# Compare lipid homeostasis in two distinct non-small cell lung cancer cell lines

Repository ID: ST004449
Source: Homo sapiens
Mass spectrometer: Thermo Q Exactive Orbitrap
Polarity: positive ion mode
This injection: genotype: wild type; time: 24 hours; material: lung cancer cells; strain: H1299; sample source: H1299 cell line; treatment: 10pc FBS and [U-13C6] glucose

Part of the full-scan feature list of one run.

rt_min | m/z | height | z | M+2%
12.79 | 826.600 | 8.3e5 | - | -
12.79 | 750.593 | 6.9e5 | - | -
12.80 | 828.605 | 6.6e5 | - | -
12.80 | 772.567 | 5.9e5 | - | -
12.80 | 676.528 | 5.7e5 | 1 | -
12.80 | 749.544 | 3.7e5 | - | -
12.80 | 664.491 | 3.7e5 | - | -
12.81 | 739.510 | 1.4e6 | 1 | -
12.81 | 720.496 | 6.0e5 | 1 | -
12.81 | 747.537 | 3.9e5 | - | -
12.82 | 825.596 | 6.6e5 | - | -
12.83 | 771.564 | 1.2e6 | - | -
12.83 | 760.628 | 7.1e5 | - | -
12.83 | 827.603 | 7.0e5 | - | -
12.83 | 642.594 | 6.4e5 | - | -
12.83 | 846.754 | 4.7e5 | 1 | -
12.83 | 577.519 | 3.5e5 | - | -
12.83 | 910.619 | 3.2e5 | - | -
12.84 | 626.620 | 1.8e6 | - | -
12.84 | 737.641 | 1.7e6 | - | -
12.84 | 628.627 | 1.5e6 | - | -
12.84 | 630.634 | 1.4e6 | - | -
12.84 | 627.623 | 1.2e6 | - | -
12.84 | 629.630 | 1.0e6 | - | -
12.84 | 641.303 | 1.0e6 | - | -
12.84 | 631.637 | 9.6e5 | - | -
12.84 | 634.647 | 9.1e5 | 1 | -
12.84 | 738.542 | 7.2e5 | - | -
12.84 | 695.532 | 6.5e5 | - | -
12.84 | 721.548 | 6.4e5 | - | -
12.84 | 900.667 | 4.4e5 | - | -
12.84 | 660.614 | 4.2e5 | - | -
12.84 | 903.615 | 4.2e5 | - | -
12.84 | 636.573 | 3.9e5 | - | -
12.84 | 580.528 | 3.4e5 | - | -
12.85 | 613.577 | 2.8e6 | - | -
12.85 | 878.623 | 1.7e6 | 1 | -
12.85 | 852.801 | 1.6e6 | 1 | -
12.85 | 882.607 | 1.4e6 | 1 | 47
12.85 | 874.610 | 1.1e6 | 1 | -
12.85 | 1052.710 | 6.2e5 | 1 | -
12.85 | 891.636 | 5.9e5 | - | -
12.85 | 714.544 | 4.1e5 | - | -
12.85 | 672.286 | 3.5e5 | - | -
12.85 | 637.657 | 3.3e5 | 1 | -
12.86 | 885.617 | 2.5e6 | 1 | 47
12.86 | 880.630 | 2.0e6 | 1 | 58
12.86 | 890.570 | 1.4e6 | 1 | 52
12.86 | 657.235 | 1.3e6 | 1 | -
12.86 | 895.650 | 1.0e6 | 1 | 95
12.86 | 974.924 | 9.2e5 | 1 | -
12.86 | 884.643 | 9.1e5 | 1 | 62
12.86 | 893.643 | 8.5e5 | 1 | -
12.86 | 906.607 | 6.4e5 | 1 | -
12.86 | 901.670 | 6.1e5 | 1 | 48
12.86 | 930.849 | 5.3e5 | 1 | -
12.86 | 741.630 | 5.2e5 | - | -
12.86 | 636.654 | 5.0e5 | - | -
12.86 | 849.635 | 4.5e5 | 1 | 73
12.86 | 581.503 | 4.0e5 | - | -
12.86 | 892.669 | 3.3e5 | - | -
12.86 | 865.579 | 2.9e6 | 1 | 54
12.86 | 837.595 | 1.9e6 | 1 | 33
12.86 | 625.617 | 1.6e6 | - | -
12.86 | 696.496 | 1.6e6 | 1 | -
12.86 | 876.617 | 1.3e6 | - | -
12.86 | 864.266 | 1.3e6 | 1 | 61
12.86 | 632.641 | 1.2e6 | 1 | -
12.86 | 877.620 | 1.2e6 | - | -
12.86 | 788.522 | 1.2e6 | 1 | -
12.86 | 887.562 | 1.1e6 | - | -
12.86 | 678.543 | 9.6e5 | 1 | -
12.86 | 507.526 | 9.1e5 | - | -
12.86 | 899.663 | 9.0e5 | - | -
12.86 | 956.864 | 7.8e5 | 1 | -
12.86 | 724.574 | 7.4e5 | - | -
12.86 | 1265.846 | 7.0e5 | 1 | -
12.86 | 892.640 | 6.6e5 | - | -
12.86 | 961.540 | 5.3e5 | 1 | -
12.86 | 601.486 | 5.3e5 | - | -
12.86 | 845.622 | 5.3e5 | 1 | 83
12.86 | 900.604 | 5.2e5 | 1 | 91
12.86 | 508.530 | 5.0e5 | - | -
12.86 | 904.617 | 4.8e5 | - | -
12.86 | 1094.889 | 4.7e5 | - | -
12.86 | 1108.071 | 4.6e5 | - | -
12.86 | 707.573 | 4.6e5 | - | -
12.86 | 898.598 | 4.3e5 | - | -
12.86 | 830.611 | 4.2e5 | - | -
12.86 | 592.569 | 4.1e5 | - | -
12.86 | 924.787 | 4.1e5 | - | -
12.86 | 666.265 | 4.0e5 | - | -
12.86 | 888.657 | 3.9e5 | 1 | 86
12.86 | 564.523 | 3.8e5 | - | -
12.86 | 812.764 | 3.7e5 | - | -
12.86 | 992.985 | 3.1e5 | - | -
12.86 | 1070.770 | 3.0e5 | - | -
12.86 | 535.366 | 3.0e5 | - | -
12.87 | 821.579 | 2.4e6 | 1 | 25
12.87 | 792.603 | 2.1e6 | - | -
